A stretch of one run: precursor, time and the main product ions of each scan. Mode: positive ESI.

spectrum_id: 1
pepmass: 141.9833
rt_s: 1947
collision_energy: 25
51.977/86.9|54.315/83.8|55.917/86.9|82.586/100.0|84.831/95.8
103.729/85.0

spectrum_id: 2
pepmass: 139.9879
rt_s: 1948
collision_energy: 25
57.935/35.4|80.076/32.1|116.972/100.0|139.988/63.1

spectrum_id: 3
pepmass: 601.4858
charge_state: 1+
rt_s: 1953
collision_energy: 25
197.012/20.1|198.991/13.6|210.991/5.8|213.007/33.0|214.006/3.7
214.986/39.1|229.001/100.0|230.002/9.3|230.981/6.2|232.996/5.7
247.012/8.9|252.018/3.5|267.090/13.4|281.106/13.1|283.085/11.7
297.100/6.4|299.080/6.0|601.486/55.8

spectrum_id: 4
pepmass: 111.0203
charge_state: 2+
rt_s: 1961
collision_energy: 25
67.965/9.2|69.045/100.0|76.241/8.2|78.698/9.0|97.010/43.0
99.512/26.1|100.011/12.7|100.518/10.3|108.518/28.6|111.020/14.0
115.964/19.4|162.900/8.9|196.888/9.2|198.926/9.0|200.277/10.1
202.078/28.8

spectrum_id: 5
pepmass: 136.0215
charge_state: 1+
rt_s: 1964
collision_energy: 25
109.011/2.4|136.021/100.0

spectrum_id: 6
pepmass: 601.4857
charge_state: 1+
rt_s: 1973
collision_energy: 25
197.012/10.7|198.991/6.8|213.007/16.7|214.986/15.8|229.001/51.6
230.002/4.9|230.981/3.6|232.996/9.8|236.022/4.5|238.002/5.2
247.012/14.9|248.991/4.0|252.017/13.0|267.090/7.8|281.105/6.4
283.085/4.9|299.080/3.8|601.485/100.0

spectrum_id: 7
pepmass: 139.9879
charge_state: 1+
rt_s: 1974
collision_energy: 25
51.789/22.1|53.683/22.6|59.150/26.2|62.545/27.5|75.711/24.3
77.910/27.4|79.947/25.5|80.211/23.5|89.803/22.4|116.972/100.0
133.237/21.7|133.373/24.4|134.719/26.1

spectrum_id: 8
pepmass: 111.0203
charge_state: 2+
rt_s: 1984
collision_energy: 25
69.045/100.0|88.004/11.4|93.341/7.6|93.549/7.5|97.010/53.3
97.508/9.5|99.512/14.8|100.011/14.1|106.015/8.2|108.518/27.7
111.020/43.7|115.964/9.1|116.972/9.7|133.974/10.7|148.117/7.9
156.991/8.5|173.544/15.1|202.078/21.5

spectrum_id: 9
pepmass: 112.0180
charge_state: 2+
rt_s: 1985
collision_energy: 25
58.957/32.9|59.848/31.8|71.779/34.3|84.682/34.5|88.004/77.9
88.503/43.0|89.002/47.7|90.015/38.4|100.011/38.7|115.964/53.5
123.231/35.8|136.006/35.5|150.927/37.0|150.936/64.2|173.546/35.3
178.552/31.7|200.662/33.9|202.078/100.0

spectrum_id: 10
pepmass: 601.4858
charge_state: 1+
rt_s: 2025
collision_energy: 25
197.011/9.0|198.991/4.1|202.078/5.3|213.007/12.3|214.986/9.7
229.002/41.9|230.002/8.0|232.996/7.2|247.012/13.4|248.012/4.1
252.017/4.8|267.090/8.4|281.106/14.9|282.106/4.7|283.085/7.3
297.100/7.1|299.080/5.0|601.486/100.0

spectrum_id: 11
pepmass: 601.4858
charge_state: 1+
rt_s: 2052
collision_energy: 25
82.925/30.4|123.997/36.6|160.941/27.4|202.078/100.0|207.917/28.6
229.002/82.3|479.891/33.6|575.511/35.6

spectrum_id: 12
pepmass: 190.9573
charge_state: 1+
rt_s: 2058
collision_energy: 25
71.945/9.4|86.051/9.4|90.049/10.0|108.904/100.0|112.906/11.0
117.939/10.6|129.850/9.9|149.931/59.1|167.941/14.6

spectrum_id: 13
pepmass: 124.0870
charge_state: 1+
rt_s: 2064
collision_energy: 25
70.710/15.5|80.067/13.8|87.012/14.9|87.226/14.9|89.425/14.5
100.546/17.1|103.677/14.7|124.087/100.0

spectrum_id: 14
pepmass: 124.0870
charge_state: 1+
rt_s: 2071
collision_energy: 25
70.965/10.7|124.087/100.0

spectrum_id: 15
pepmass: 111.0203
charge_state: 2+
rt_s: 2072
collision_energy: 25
59.818/7.4|69.045/32.2|88.004/15.5|88.503/19.6|97.009/100.0
99.512/27.4|100.011/7.5|103.237/7.8|106.015/27.8|108.518/49.8
111.020/17.0|115.964/52.6|116.972/19.9|133.975/37.8|143.326/7.8
156.991/14.2|173.545/9.9|202.078/21.3

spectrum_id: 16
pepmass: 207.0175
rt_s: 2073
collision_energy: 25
60.943/4.1|68.979/3.9|72.091/3.9|115.964/100.0|116.972/7.0
133.975/35.6|153.029/4.1|156.991/24.6|162.999/4.7|184.002/14.5
202.078/12.4

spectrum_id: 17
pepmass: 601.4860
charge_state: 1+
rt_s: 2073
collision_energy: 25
197.012/15.3|198.991/10.7|202.078/11.9|213.007/31.1|214.986/34.1
229.002/100.0|230.001/10.4|232.997/12.9|238.001/5.7|247.012/27.3
248.011/4.7|248.992/5.4|252.018/12.3|267.089/11.8|281.106/9.9
283.085/8.1|297.101/5.1|299.079/5.6

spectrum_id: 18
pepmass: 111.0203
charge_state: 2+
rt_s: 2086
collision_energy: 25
79.642/17.8|88.004/26.0|97.009/100.0|99.512/24.4|100.011/29.8
106.015/39.7|107.743/16.6|108.517/70.5|115.964/58.2|121.156/17.4
128.490/16.3|133.974/27.7|149.717/16.6|150.110/18.5|165.990/16.7
173.546/29.2|178.374/17.3|202.078/42.9

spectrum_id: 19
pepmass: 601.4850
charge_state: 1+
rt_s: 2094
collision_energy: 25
197.012/23.1|198.991/14.6|202.078/9.0|213.007/37.5|214.986/31.4
229.001/100.0|230.002/28.4|230.998/9.7|232.996/26.6|238.002/9.1
247.012/28.5|248.012/9.1|252.018/20.3|267.090/12.4|281.106/17.6
283.084/9.5|297.101/10.2|601.486/37.5

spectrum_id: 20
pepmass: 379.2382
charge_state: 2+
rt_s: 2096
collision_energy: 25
129.155/4.8|138.081/4.2|173.543/14.9|201.521/4.2|202.078/15.2
203.023/17.6|221.033/10.0|226.038/6.0|315.148/100.0|316.151/14.7
333.159/63.9|338.164/40.3|356.175/15.9|356.224/9.8|500.603/6.0
534.349/5.3|642.267/5.1|731.795/4.7

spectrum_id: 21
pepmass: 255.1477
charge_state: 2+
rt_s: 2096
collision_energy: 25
80.092/33.0|113.467/30.1|123.117/33.7|151.312/29.5|173.546/64.2
175.382/38.3|178.830/34.9|185.979/29.3|192.900/32.3|202.078/100.0
285.539/35.6|297.878/30.3|320.204/29.6|330.734/31.4|338.875/31.6
394.225/35.3|411.400/34.9|436.752/36.6

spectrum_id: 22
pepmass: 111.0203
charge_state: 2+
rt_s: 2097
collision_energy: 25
88.004/14.9|88.503/17.6|97.009/100.0|97.508/4.5|99.512/38.4
100.011/13.5|106.015/18.3|108.518/53.6|111.020/27.5|115.964/46.5
116.962/5.6|116.972/15.0|131.534/3.6|133.975/30.3|134.972/4.5
138.980/6.5|139.988/6.2|156.991/10.9

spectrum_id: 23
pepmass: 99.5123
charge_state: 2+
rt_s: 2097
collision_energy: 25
55.054/69.4|56.785/34.6|57.395/40.5|59.060/44.8|64.589/34.7
65.691/32.1|79.252/32.0|81.234/36.3|83.086/100.0|90.426/36.0
123.554/33.6|131.425/35.7|149.693/29.6|164.206/34.4|173.545/72.6
175.660/35.8|176.871/33.0|188.085/30.8

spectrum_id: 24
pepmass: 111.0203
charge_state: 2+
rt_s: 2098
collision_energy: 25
88.004/11.7|88.503/32.4|97.009/100.0|98.007/71.4|99.512/37.1
100.011/29.4|100.510/29.3|106.015/20.2|107.013/14.1|108.517/56.6
109.515/37.2|111.020/28.0|115.964/52.6|116.972/17.2|117.959/30.8
133.975/27.6|135.970/20.2|156.991/11.7

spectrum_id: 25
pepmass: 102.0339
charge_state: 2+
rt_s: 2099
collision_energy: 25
56.965/66.3|58.505/21.4|60.044/59.1|61.040/4.2|61.048/4.4
67.510/67.4|70.013/38.6|74.060/3.3|76.515/18.5|79.018/100.0
79.520/4.0|81.521/5.3|85.028/4.2|88.023/32.2|90.526/13.8

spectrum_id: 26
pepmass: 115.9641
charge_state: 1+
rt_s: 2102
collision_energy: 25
53.609/6.4|55.054/10.2|55.427/6.7|64.186/6.5|72.081/100.0
97.514/6.3|100.112/8.9|101.516/7.4

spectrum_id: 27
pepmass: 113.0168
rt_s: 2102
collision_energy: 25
59.930/5.7|89.002/12.6|96.008/4.2|98.007/100.0|99.006/23.5
107.012/27.0|108.011/9.2|110.017/5.0|113.017/5.7

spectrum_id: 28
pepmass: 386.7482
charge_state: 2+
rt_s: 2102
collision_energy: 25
150.936/12.6|173.547/10.7|184.073/100.0|202.078/29.1|207.101/10.3
293.152/26.8|293.836/13.6|294.160/20.9|331.373/12.2|357.230/89.1
357.732/18.5|358.227/15.4|366.236/48.9|367.236/11.1|375.240/21.7
377.744/12.5|456.325/13.1|639.047/10.5

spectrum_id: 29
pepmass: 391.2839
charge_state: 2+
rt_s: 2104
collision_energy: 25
149.023/100.0|150.027/4.3|167.034/22.9|173.544/4.2|279.159/4.0
338.232/3.7|338.732/4.0|349.739/3.2

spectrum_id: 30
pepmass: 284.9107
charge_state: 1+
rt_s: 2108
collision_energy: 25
72.974/30.5|170.178/28.5|174.990/34.0|202.078/95.4|220.996/31.7
233.900/82.1|244.011/100.0|261.895/60.2|269.999/31.1

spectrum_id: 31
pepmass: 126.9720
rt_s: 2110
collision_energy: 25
84.960/82.7|99.061/66.9|120.024/100.0

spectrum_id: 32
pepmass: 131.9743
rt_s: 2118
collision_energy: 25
78.999/5.8|86.096/4.4|88.004/100.0|89.002/34.8|97.009/21.9
98.007/7.7|100.014/3.3|111.020/6.0|115.964/39.2|116.972/10.0
117.959/13.9|118.967/4.0

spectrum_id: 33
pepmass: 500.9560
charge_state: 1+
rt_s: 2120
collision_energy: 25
83.958/28.6|104.908/31.3|124.101/31.1|176.188/30.4|202.078/100.0
322.812/39.3|403.106/37.7|454.288/31.3

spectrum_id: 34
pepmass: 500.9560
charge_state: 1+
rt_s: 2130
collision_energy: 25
72.836/31.3|87.162/32.1|99.477/31.5|115.865/36.9|173.547/64.6
175.170/31.0|202.078/100.0|221.559/36.6|245.526/28.5

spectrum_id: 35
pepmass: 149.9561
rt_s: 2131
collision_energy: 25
109.076/46.7|121.028/100.0|125.046/44.1|125.956/41.3|126.972/85.8
139.919/48.0|147.978/42.8

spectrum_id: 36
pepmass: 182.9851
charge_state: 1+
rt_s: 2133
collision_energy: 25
56.942/6.9|59.930/3.3|72.937/7.1|90.948/5.5|100.957/4.3
113.964/100.0|116.972/3.5|118.967/33.1|131.974/22.8|141.958/24.2
141.983/13.4|159.969/12.6

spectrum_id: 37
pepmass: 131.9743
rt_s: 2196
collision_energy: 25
86.096/23.8|88.004/13.9|90.948/3.6|97.009/100.0|98.007/35.4
106.015/26.1|107.013/9.9|111.020/11.5|112.018/3.3|113.964/3.8
115.964/33.4|116.972/11.3|117.959/11.1|118.967/3.4|131.974/4.0

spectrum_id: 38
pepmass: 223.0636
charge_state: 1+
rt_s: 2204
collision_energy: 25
111.968/4.1|113.964/100.0|114.948/4.2|131.974/22.2|132.959/8.5
137.964/6.7|140.962/4.2|141.958/64.3|149.023/7.4|155.975/22.4
156.982/9.7|159.969/36.3|177.956/12.5|182.962/4.9|182.985/4.5
200.972/22.7|202.078/8.1|223.064/12.3

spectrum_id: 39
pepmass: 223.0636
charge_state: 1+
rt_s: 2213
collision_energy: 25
113.964/100.0|131.974/21.8|132.959/5.6|137.964/5.2|138.055/3.7
140.962/4.5|141.958/66.5|149.023/4.8|155.975/21.1|156.983/6.6
159.969/41.3|177.956/15.3|182.985/3.7|194.117/4.6|200.972/20.0
201.959/3.3|202.078/7.4|223.064/16.2

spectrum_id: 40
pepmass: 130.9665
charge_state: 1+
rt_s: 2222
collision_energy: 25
72.937/3.8|77.999/24.5|78.999/4.7|87.004/83.6|88.004/100.0
90.948/5.4|96.009/5.1|97.010/32.7|113.964/51.5|115.964/41.6
116.972/10.2

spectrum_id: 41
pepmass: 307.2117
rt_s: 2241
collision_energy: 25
107.845/4.0|137.008/7.2|153.003/31.8|155.019/19.2|165.847/4.1
171.014/100.0|202.078/14.0|221.102/21.9|223.118/16.5|239.113/38.0
240.113/6.7|255.881/8.2|289.202/21.3|307.212/33.6

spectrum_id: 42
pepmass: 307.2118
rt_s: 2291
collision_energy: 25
71.096/4.2|87.035/4.0|113.114/3.9|137.008/5.4|153.003/27.5
154.002/4.1|155.019/17.8|171.014/100.0|172.014/4.7|202.078/13.5
221.102/19.8|223.119/9.5|239.113/27.3|289.202/17.2|290.204/5.1
292.114/4.0|296.779/3.8|307.212/38.4

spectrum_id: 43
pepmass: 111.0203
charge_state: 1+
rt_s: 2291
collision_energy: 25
72.937/10.6|77.999/29.6|87.004/100.0|88.004/50.1|90.948/14.8
96.009/6.4|97.009/16.1|108.958/7.2

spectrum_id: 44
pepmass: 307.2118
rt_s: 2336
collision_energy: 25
58.974/3.3|137.008/5.2|153.003/30.0|155.019/19.3|171.014/100.0
172.013/11.4|202.078/11.9|221.102/15.5|223.118/10.9|228.282/3.9
232.282/4.0|239.113/37.0|240.115/4.5|289.202/20.4|307.212/38.3

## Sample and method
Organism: Homo sapiens
Mass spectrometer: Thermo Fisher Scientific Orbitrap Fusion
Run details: extract: methanol; clinical group: maternal vitamin D deficient (25-D <20 ng/mL); material: infant stool; chromatography: Reversed phase; Phenomenex Luna C18 (100 mm x 1 mm, 3-micron, 100 angstrom Pore); sample source: Infant Stool MS Ionization; vitamin d status: Low
Study: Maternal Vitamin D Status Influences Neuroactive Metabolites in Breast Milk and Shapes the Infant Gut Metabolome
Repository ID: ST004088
